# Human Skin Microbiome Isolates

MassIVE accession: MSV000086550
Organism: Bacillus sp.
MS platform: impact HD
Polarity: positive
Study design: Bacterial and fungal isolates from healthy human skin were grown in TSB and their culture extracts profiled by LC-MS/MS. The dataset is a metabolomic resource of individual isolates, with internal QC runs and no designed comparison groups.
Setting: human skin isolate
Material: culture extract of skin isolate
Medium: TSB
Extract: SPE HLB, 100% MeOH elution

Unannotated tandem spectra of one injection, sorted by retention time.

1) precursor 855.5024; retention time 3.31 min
197.1112:62
263.1262:163
296.1859:64
298.1652:172
360.1834:999
361.1865:224
369.2424:56
397.2380:335
398.2408:78
468.3134:68
478.2983:58
496.3093:357
497.3117:103
855.5012:159

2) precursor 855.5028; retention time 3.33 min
197.1113:72
263.1263:206
296.1859:81
298.1652:212
360.1837:999
361.1867:226
369.2422:70
397.2381:367
398.2410:82
468.3141:68
478.2987:60
496.3096:327
497.3126:100
855.5014:140

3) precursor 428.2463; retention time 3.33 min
70.0357:377
169.1142:291
171.0934:236
197.1112:520
199.0904:441
263.1257:782
280.1529:216
296.1855:434
298.1647:999
299.1680:187
360.1828:241
369.2420:221
397.2378:877
398.2407:218

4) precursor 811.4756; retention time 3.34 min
155.0613:73
169.1147:60
197.1113:49
226.1401:55
254.1362:148
263.1262:243
325.2135:136
353.2091:229
360.1833:999
361.1870:230
424.2862:141
452.2813:167
453.2856:64
811.4725:53

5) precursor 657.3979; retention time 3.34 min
70.0359:40
126.0319:33
169.1142:45
171.1303:95
195.0953:38
197.1107:50
199.1268:166
263.1262:567
264.1292:97
360.1832:999
361.1868:268
459.2574:39

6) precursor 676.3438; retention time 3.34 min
120.0571:264
189.0692:999
205.0803:203
263.1261:919
273.1477:360
318.1709:215
347.1991:340
375.1949:789
386.2368:205
443.2599:193
460.2866:968
461.2906:275
488.2820:836
489.2848:285

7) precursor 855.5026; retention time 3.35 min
197.1112:82
263.1261:224
296.1857:88
298.1650:231
360.1834:999
361.1866:229
369.2417:72
397.2380:393
398.2412:85
468.3138:68
478.2986:58
496.3091:313
497.3119:90
855.5009:121

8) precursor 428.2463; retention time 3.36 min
70.0355:404
169.1145:323
171.0934:272
197.1112:557
199.0910:440
263.1259:737
280.1531:215
296.1851:477
298.1648:999
299.1685:180
360.1831:208
369.2419:262
397.2377:843
398.2410:205

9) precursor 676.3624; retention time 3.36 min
86.0693:235
120.0571:397
177.0840:344
189.0688:999
205.0803:295
245.1501:317
263.1252:416
273.1468:400
318.1706:230
347.1996:328
375.1944:538
386.2359:174
460.2871:574
488.2828:307

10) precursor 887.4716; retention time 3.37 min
155.0614:85
183.1307:101
233.1128:85
261.1105:140
337.2142:413
338.2168:83
365.2098:552
366.2155:91
480.2775:636
481.2810:167
627.3484:113
772.4034:172
773.4118:80
887.4706:999

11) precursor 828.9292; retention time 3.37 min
226.1034:187
244.1152:272
323.1613:78
341.1727:999
342.1765:200
395.2217:80
406.2025:71
434.1978:221
526.2663:121
531.2534:88
644.3409:119
645.3430:97
673.3389:232
674.3421:100

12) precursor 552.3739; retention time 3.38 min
70.0358:109
86.0691:66
183.1309:403
184.1342:50
211.1278:498
212.1309:78
229.1396:999
230.1427:156
306.2071:38
324.2182:99
342.2298:47
439.2859:34
552.3726:83

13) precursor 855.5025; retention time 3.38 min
197.1116:75
263.1262:192
296.1855:83
298.1648:197
360.1836:999
361.1866:231
369.2427:62
397.2379:362
398.2412:84
468.3141:72
478.2987:60
496.3092:355
497.3125:92
855.5005:112

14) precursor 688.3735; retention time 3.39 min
70.0358:114
116.0466:232
155.0607:100
169.1141:999
197.1118:195
338.1252:584
339.1276:113
409.2016:541
410.2046:119
437.1971:663
438.2007:179
550.2846:143
568.3317:136
573.3147:116

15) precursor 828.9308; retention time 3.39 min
226.1035:191
244.1155:265
341.1730:999
342.1755:206
395.2227:70
434.1981:201
436.2491:69
526.2662:104
531.2535:78
616.3439:70
644.3401:100
645.3425:86
673.3380:208
674.3421:90

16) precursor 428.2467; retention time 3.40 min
70.0359:441
72.0509:153
129.0782:220
169.1143:312
171.0931:240
197.1115:473
199.0886:336
263.1250:647
280.1533:257
296.1862:425
298.1650:999
299.1667:168
369.2424:204
397.2374:722

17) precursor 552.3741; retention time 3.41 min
70.0358:130
86.0692:75
126.0316:31
183.1309:428
184.1341:57
211.1277:486
212.1309:76
229.1395:999
230.1429:149
306.2067:41
324.2186:88
342.2300:43
552.3741:70

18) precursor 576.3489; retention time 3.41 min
70.0364:236
86.0691:407
183.1306:333
211.1282:231
231.1553:585
356.1923:189
390.7224:477
391.2222:254
404.7204:999
405.2217:657
447.2653:323
447.7663:207
461.2648:439
574.3558:990

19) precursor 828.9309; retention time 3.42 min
226.1034:168
244.1151:260
323.1608:61
341.1729:999
342.1753:180
395.2239:73
434.1987:210
436.2507:84
526.2674:108
531.2542:70
644.3427:104
645.3412:92
673.3384:213
674.3384:82

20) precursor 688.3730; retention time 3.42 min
70.0359:396
86.0322:247
86.0689:377
120.0573:492
136.0533:274
155.0611:432
169.1143:999
171.0567:546
189.0696:383
197.1120:277
263.1243:309
338.1253:565
409.2040:534
437.1965:567

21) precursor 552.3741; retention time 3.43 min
70.0356:185
86.0693:95
120.0567:36
183.1309:429
184.1335:63
211.1277:513
212.1309:60
229.1395:999
230.1426:157
244.1154:40
306.2088:49
324.2184:79
342.2289:44
552.3719:62

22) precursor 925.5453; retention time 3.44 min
251.1247:92
263.1263:113
350.1985:161
360.1833:999
361.1865:233
449.2708:405
450.2728:91
459.2547:53
467.2821:103
548.3423:694
549.3447:216
566.3526:178
567.3555:57
907.5328:87

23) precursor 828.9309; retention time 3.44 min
115.0621:64
226.1033:176
244.1151:238
341.1729:999
342.1755:206
406.2015:70
434.1982:211
435.2015:64
526.2672:119
531.2527:68
644.3413:99
645.3436:86
673.3385:222
674.3411:90

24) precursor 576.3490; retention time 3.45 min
70.0356:421
86.0687:640
120.0564:292
129.0791:288
183.1309:544
231.1547:537
263.1261:336
360.1819:273
390.7192:439
391.2262:269
404.7193:999
405.2217:564
461.2643:345
574.3528:280

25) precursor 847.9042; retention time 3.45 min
115.0624:64
209.0762:56
226.1038:78
341.1721:136
434.1945:68
526.2346:46
663.8109:113
664.3197:76
664.8181:61
677.8142:67
678.3145:82
783.8717:60
839.3903:61
847.9030:999

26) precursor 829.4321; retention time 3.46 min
226.1030:199
244.1153:300
323.1613:78
341.1727:999
342.1757:183
395.2219:79
406.2025:74
434.1986:210
526.2668:105
531.2534:74
644.3409:108
645.3442:90
673.3378:194
674.3423:87

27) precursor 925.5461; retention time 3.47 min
251.1250:103
263.1267:129
350.1990:173
360.1830:999
361.1869:239
449.2704:415
450.2747:94
459.2569:55
467.2819:103
548.3418:691
549.3457:224
566.3524:154
567.3572:56
907.5346:75

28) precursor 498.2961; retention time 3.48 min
70.0364:350
86.0691:454
110.0456:372
116.0465:850
120.0569:734
169.1138:256
171.1305:999
199.1266:705
217.1172:351
227.0862:282
245.1127:361
342.1726:815
427.2619:281
455.2601:557

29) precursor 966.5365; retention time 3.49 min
263.1266:152
360.1834:999
361.1866:222
362.1884:32
381.2053:50
409.2015:157
410.2054:32
459.2556:36
480.2773:48
508.2732:190
509.2748:54
607.3431:82
608.3472:31

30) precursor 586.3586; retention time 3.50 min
70.0359:200
86.0692:99
110.0465:96
120.0571:85
129.0791:98
155.0608:70
169.1128:62
183.1305:401
211.1273:455
212.1312:83
263.1257:999
264.1301:258
324.2177:116
586.3567:103

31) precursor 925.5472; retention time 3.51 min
251.1268:83
263.1258:143
350.2003:133
360.1837:999
361.1858:194
449.2722:335
450.2729:62
459.2532:57
467.2811:55
548.3420:454
549.3453:125
565.3688:67
566.3549:70
907.5312:55

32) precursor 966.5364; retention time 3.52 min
263.1262:177
360.1836:999
361.1867:226
362.1895:33
381.2058:60
409.2023:167
410.2049:39
480.2781:49
508.2732:196
509.2766:54
607.3439:75
608.3474:30

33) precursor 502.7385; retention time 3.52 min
70.0355:141
120.0568:796
287.1286:137
323.1578:138
358.6593:198
396.6947:165
407.1893:519
407.6905:261
420.1981:251
429.2007:902
429.7027:518
430.2028:178
480.7246:219
502.7373:999

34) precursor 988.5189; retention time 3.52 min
189.0689:19
263.1256:39
360.1835:255
361.1849:72
409.2035:36
508.2711:49
509.2765:18
607.3445:18
841.4532:16
944.4893:25
960.4515:77
961.4621:42
972.4760:28
988.5169:999

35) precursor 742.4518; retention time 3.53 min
155.0607:460
183.1310:754
211.1278:999
231.1552:341
284.1274:246
302.1389:248
324.2180:423
399.1956:276
441.3014:848
442.3047:235
484.2876:284
512.2831:284
625.3694:302
742.4509:330

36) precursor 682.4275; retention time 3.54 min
86.0690:552
183.1310:468
185.1467:893
211.1275:547
213.1435:464
231.1554:999
404.7207:292
441.3018:450
461.2639:269
462.2703:264
510.8000:760
511.3012:545
567.3416:467
567.8453:388

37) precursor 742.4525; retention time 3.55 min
155.0610:548
183.1308:859
211.1279:999
231.1555:355
284.1269:245
302.1381:254
324.2180:443
399.1960:309
441.3014:863
442.3046:239
484.2876:285
512.2833:286
625.3706:313
742.4512:317

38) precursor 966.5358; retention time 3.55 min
263.1265:183
360.1833:999
361.1865:218
362.1896:31
381.2054:65
409.2014:160
410.2044:33
480.2765:49
508.2725:192
509.2766:67
607.3443:70

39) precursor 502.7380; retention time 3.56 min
70.0360:479
86.0694:373
120.0571:999
167.0615:429
183.1312:489
263.1258:335
266.0999:583
302.1385:785
351.1937:970
407.1880:421
420.2006:316
429.2036:639
429.7021:392
502.7368:692

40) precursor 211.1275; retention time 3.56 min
70.0360:612
86.0693:151
98.0333:566
110.0465:117
114.0672:478
122.9984:119
127.0638:220
138.1056:790
153.0460:198
154.0533:999
155.0577:110
155.1338:219
183.1317:348
211.1272:692

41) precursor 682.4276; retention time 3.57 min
86.0691:622
183.1310:430
185.1465:971
211.1279:463
213.1433:501
231.1554:999
404.7196:340
441.3017:315
461.2644:337
462.2708:264
510.7998:838
511.3006:580
567.3432:458
567.8437:372

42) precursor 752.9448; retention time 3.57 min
263.1257:310
264.1290:63
360.1832:999
361.1862:255
362.1895:35
638.3510:34
751.4355:44

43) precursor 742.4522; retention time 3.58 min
120.0567:307
127.0629:362
155.0607:577
169.1141:329
183.1309:737
189.0691:721
211.1282:999
229.1402:278
231.1545:373
302.1400:280
324.2186:431
399.1982:300
441.3018:780
625.3710:346

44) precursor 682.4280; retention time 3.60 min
70.0360:267
86.0691:651
183.1311:460
185.1465:921
211.1279:554
213.1435:452
231.1549:999
404.7210:325
441.3010:370
462.2699:289
510.7995:712
511.3001:499
567.3411:403
567.8435:274

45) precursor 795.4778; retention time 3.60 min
86.0691:460
183.1304:448
199.0906:414
211.1275:542
227.0876:344
231.1548:893
280.1535:639
326.1611:443
393.2426:437
421.2381:326
439.2485:385
441.3013:640
478.2628:307
795.4764:999

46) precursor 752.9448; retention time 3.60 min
263.1259:331
264.1294:60
360.1834:999
361.1865:255
362.1886:38
459.2568:31
638.3511:36
751.4374:51

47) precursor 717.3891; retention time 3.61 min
70.0352:137
120.0581:145
169.1141:308
189.0689:195
245.0989:999
310.1292:215
342.1737:123
381.2068:300
409.2020:594
410.2036:122
455.2617:172
508.2724:457
583.3224:467
584.3242:156

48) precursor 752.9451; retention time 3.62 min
70.0358:32
263.1261:380
264.1289:64
360.1835:999
361.1863:240
362.1905:42
638.3521:49
751.4367:44

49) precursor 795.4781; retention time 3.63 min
86.0689:511
183.1315:451
189.0697:542
199.0911:503
209.0755:487
211.1275:937
227.0878:462
231.1556:999
280.1534:713
326.1601:675
393.2448:400
421.2396:398
441.3023:780
795.4765:772

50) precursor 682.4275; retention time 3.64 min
70.0360:506
86.0693:828
155.0610:296
183.1294:465
185.1465:999
211.1285:425
213.1435:444
231.1555:988
263.1255:344
461.2655:326
510.7989:667
511.2992:408
567.3413:361
567.8434:413

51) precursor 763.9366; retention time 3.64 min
70.0357:91
86.0690:57
120.0564:62
183.1317:227
189.0691:66
195.0963:60
211.1280:177
263.1261:309
360.1834:999
361.1872:252
707.3941:395
707.8936:324
708.3948:172
763.9349:165

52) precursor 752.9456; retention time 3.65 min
70.0359:32
183.1308:31
195.0952:35
263.1262:331
264.1292:52
308.1864:30
360.1836:999
361.1869:244
362.1898:37
638.3506:35
751.4386:50

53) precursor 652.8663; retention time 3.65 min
116.0465:547
169.1139:816
227.0870:316
245.1144:262
310.1298:535
342.1727:514
381.2058:609
409.2012:999
410.2039:340
455.2621:571
508.2740:833
509.2759:307
583.3234:916
584.3246:281

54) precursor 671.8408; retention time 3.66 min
70.0359:200
86.0697:130
536.2775:180
536.7797:146
559.2847:152
600.3115:220
600.8049:246
601.3074:163
614.3058:170
614.8024:223
623.3126:916
623.8133:537
624.3156:340
671.8398:999

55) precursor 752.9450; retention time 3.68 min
70.0357:63
86.0689:38
129.0795:42
171.0572:34
183.1308:37
189.0706:80
197.1097:41
211.1301:60
263.1263:338
264.1285:65
360.1830:999
361.1875:259
638.3484:38
751.4408:35

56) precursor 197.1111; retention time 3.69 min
70.0363:633
98.0340:780
98.9493:370
100.0495:167
124.0889:500
124.9940:155
132.9354:187
136.9947:110
150.9471:295
153.0445:260
154.0532:999
169.1142:264
180.0856:113
197.1122:418

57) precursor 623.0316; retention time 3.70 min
289.9317:85
331.9445:128
351.9510:91
393.9637:268
413.9706:155
415.9662:146
455.9828:211
457.9773:69
475.9890:235
477.9845:396
540.0035:999
541.0056:92
558.0148:349
623.0311:844

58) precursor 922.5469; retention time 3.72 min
189.0684:155
226.1022:207
227.0895:277
242.1378:130
244.1154:173
314.1785:107
342.1724:277
455.2601:419
472.2888:131
583.3216:999
584.3248:360
698.3868:685
699.3912:275
751.4376:145

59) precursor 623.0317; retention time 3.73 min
289.9322:87
331.9445:142
351.9511:94
393.9638:265
413.9706:169
415.9662:146
455.9826:219
457.9788:66
475.9895:244
477.9850:400
540.0038:999
541.0065:90
558.0148:350
623.0311:817

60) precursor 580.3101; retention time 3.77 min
70.0359:497
86.0687:674
118.0626:341
167.0618:186
169.1140:999
195.0598:267
197.1109:198
213.0716:168
231.1544:552
241.0670:177
338.1252:200
424.2061:267
433.8722:174
500.2807:223

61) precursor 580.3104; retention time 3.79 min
70.0363:762
86.0693:912
118.0620:383
120.0571:295
129.0783:231
155.0608:321
167.0629:326
169.1139:999
195.0588:264
197.1113:406
213.0719:228
231.1542:392
338.1244:348
424.2090:295

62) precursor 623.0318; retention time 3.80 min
289.9308:78
331.9438:126
351.9509:89
393.9636:272
413.9707:169
415.9665:139
455.9821:181
457.9781:63
475.9900:244
477.9854:415
540.0039:999
541.0059:100
558.0144:348
623.0312:946

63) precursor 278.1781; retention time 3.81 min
91.0275:475
105.0445:540
117.0460:635
155.0649:357
178.0589:322
179.0664:365
191.0678:999
192.0735:254
203.0685:356
204.0760:332
205.0839:513
218.0931:653
233.1173:623
278.1780:250

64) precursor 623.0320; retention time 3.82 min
289.9312:76
331.9449:124
351.9520:97
393.9638:221
413.9713:148
415.9659:134
455.9834:187
457.9778:54
475.9892:220
477.9846:367
540.0040:999
541.0059:105
558.0154:325
623.0310:902

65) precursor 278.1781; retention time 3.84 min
91.0275:519
105.0446:574
117.0459:636
155.0647:397
178.0589:319
179.0666:340
191.0677:999
192.0734:271
203.0686:357
204.0759:363
205.0840:535
218.0929:654
233.1176:640
278.1778:275

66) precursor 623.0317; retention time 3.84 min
289.9328:72
331.9439:135
351.9511:81
393.9631:218
413.9710:158
415.9660:143
455.9824:196
457.9787:61
475.9901:224
477.9856:385
540.0038:999
541.0074:84
558.0151:324
623.0316:935

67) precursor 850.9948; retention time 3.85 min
70.0353:223
169.1146:725
183.1304:266
189.0694:292
211.1256:378
231.1556:484
324.2159:264
338.1255:529
409.2018:417
437.1978:999
438.2017:269
441.3029:348
550.2886:384
607.3099:234

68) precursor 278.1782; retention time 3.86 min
91.0276:474
105.0446:572
117.0461:697
129.0471:242
155.0652:359
178.0589:318
179.0667:362
191.0679:999
192.0738:253
203.0684:363
204.0761:367
205.0842:516
218.0931:708
233.1176:582

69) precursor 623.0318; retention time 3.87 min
289.9325:58
331.9441:122
351.9513:88
393.9638:216
413.9709:135
415.9666:126
455.9826:206
457.9779:63
475.9893:219
477.9849:368
540.0035:999
541.0051:87
558.0145:341
623.0314:914

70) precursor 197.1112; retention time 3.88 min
70.0360:417
72.0523:119
98.0339:354
98.9490:288
100.0493:133
112.0022:99
124.0887:517
124.9949:94
141.1179:125
150.9482:116
153.0450:153
154.0519:999
169.1147:243
197.1100:237

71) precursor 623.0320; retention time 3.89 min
289.9325:86
331.9440:133
351.9520:93
393.9634:249
413.9711:158
415.9659:142
455.9829:193
457.9797:63
475.9893:238
477.9855:393
540.0037:999
541.0068:91
558.0148:317
623.0316:787

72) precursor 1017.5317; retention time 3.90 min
227.0871:183
427.2861:104
740.4213:106
965.4789:104
966.4703:101
981.5148:183
982.4982:244
983.4785:503
984.4826:235
999.5207:258
1000.5073:797
1001.5112:400
1002.5146:159
1017.5327:999

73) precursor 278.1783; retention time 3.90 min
91.0276:547
105.0446:511
117.0461:663
129.0476:250
155.0646:476
178.0592:291
179.0660:364
191.0676:999
203.0678:415
204.0767:415
205.0837:636
218.0933:730
233.1179:727
278.1776:301

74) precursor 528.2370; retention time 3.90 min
70.0363:44
148.9907:44
492.2239:45
497.2184:84
497.7128:47
506.2259:110
506.7275:92
510.2222:61
514.2422:63
514.7402:52
519.2310:286
519.7329:141
520.2322:95
528.2365:999

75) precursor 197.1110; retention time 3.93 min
70.0362:470
72.0518:101
98.0338:703
98.9488:280
116.9600:123
124.0880:439
126.0554:103
132.9357:113
141.1186:166
150.9489:104
153.0471:117
154.0533:999
169.1143:243
197.1088:390

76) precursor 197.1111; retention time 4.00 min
70.0358:322
72.0515:164
98.0343:561
98.9497:281
100.0495:172
124.0888:523
124.9955:135
136.9979:135
141.1174:149
150.9467:185
153.0444:251
154.0529:999
169.1146:423
197.1109:295

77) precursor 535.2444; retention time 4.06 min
504.2267:43
504.7284:40
513.2323:117
513.7337:76
514.2330:28
517.2349:29
520.2398:44
520.7421:32
521.2450:68
521.7464:44
526.2389:188
526.7383:142
527.2397:70
535.2444:999

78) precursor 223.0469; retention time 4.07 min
130.9759:54
169.0161:137
180.9644:66
190.9841:739
191.9805:52
192.9895:70
194.9757:48
196.9592:93
207.0148:600
208.0243:70
208.9960:999
209.9976:86
210.9923:132
214.9710:48

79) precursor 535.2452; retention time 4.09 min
504.2276:54
504.7261:39
513.2328:105
513.7321:68
517.2346:32
517.7323:30
520.2383:35
520.7419:30
521.2469:70
521.7485:41
526.2399:175
526.7396:131
527.2393:58
535.2445:999

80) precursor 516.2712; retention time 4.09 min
87.0277:132
136.0533:822
184.1877:999
185.1912:172
199.0903:197
209.1739:187
227.0874:259
233.0775:164
250.1041:131
278.1010:163
296.1127:106
314.1248:143
397.1643:123
414.1922:85

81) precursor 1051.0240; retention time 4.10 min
535.2448:999
535.7464:512
536.2479:172
536.7463:55
997.5037:98
1013.5380:67
1014.5245:183
1015.5266:111
1025.4680:101
1026.4702:49
1031.5469:380
1032.5509:203
1033.5503:77
1051.0225:127

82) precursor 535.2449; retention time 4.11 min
504.2263:55
504.7260:38
512.7366:29
513.2322:120
513.7326:67
514.2315:29
517.2338:32
520.2388:46
521.2468:77
521.7486:42
526.2399:169
526.7391:139
527.2388:63
535.2447:999

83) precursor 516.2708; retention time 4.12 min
70.0359:131
136.0536:922
137.0575:123
184.1879:999
185.1918:182
199.0895:166
209.1731:141
227.0878:301
233.0779:119
250.1044:154
278.0998:197
296.1136:122
314.1230:129
397.1643:120

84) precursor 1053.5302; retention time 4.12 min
535.2453:634
535.7470:371
536.2490:138
536.7510:29
995.4622:36
996.5061:27
997.5020:44
1014.5264:56
1015.5280:29
1025.4691:66
1026.4698:32
1031.5479:92
1032.5504:52
1053.5294:999

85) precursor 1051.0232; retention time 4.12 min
535.2448:999
535.7466:504
536.2486:199
536.7487:48
997.5027:95
1013.5358:66
1014.5266:181
1015.5250:98
1025.4722:96
1026.4729:43
1031.5474:341
1032.5538:158
1033.5520:61
1051.0205:73

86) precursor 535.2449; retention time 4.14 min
504.2255:67
504.7241:48
512.7379:35
513.2329:129
513.7302:89
517.2347:39
517.7338:36
520.2411:51
521.2449:70
521.7451:52
526.2386:210
526.7398:180
527.2404:91
535.2443:999

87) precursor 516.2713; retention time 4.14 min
70.0356:175
129.0786:164
136.0536:925
182.0965:137
184.1873:999
185.1911:240
199.0899:288
209.1734:282
227.0864:327
233.0779:194
250.1060:200
278.1004:144
314.1250:127
415.1757:153

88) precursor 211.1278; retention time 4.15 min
70.0354:755
86.0689:257
92.9939:86
98.0340:778
114.0678:231
137.0499:83
138.1053:999
154.0535:843
155.1362:129
166.1062:109
167.1347:89
183.1279:287
194.0979:86
211.1258:730

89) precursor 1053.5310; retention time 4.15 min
187.0543:22
189.0721:30
197.1132:20
227.0886:22
535.2422:279
535.7455:149
536.2427:41
997.4958:22
998.4899:19
1014.5277:33
1025.4530:22
1031.5448:30
1032.5621:28
1053.5281:999

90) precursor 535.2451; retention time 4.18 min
120.0561:95
136.0549:128
263.1280:89
418.6967:92
504.2257:97
512.2424:76
513.2367:178
513.7244:102
517.7368:80
521.2457:104
521.7462:111
526.2413:161
526.7427:264
535.2445:999

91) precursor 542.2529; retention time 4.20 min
511.2341:47
511.7341:36
520.2407:103
520.7405:73
521.2422:34
524.2421:35
527.2473:42
527.7479:35
528.2543:62
528.7557:38
533.2476:168
533.7478:133
534.2471:56
542.2524:999
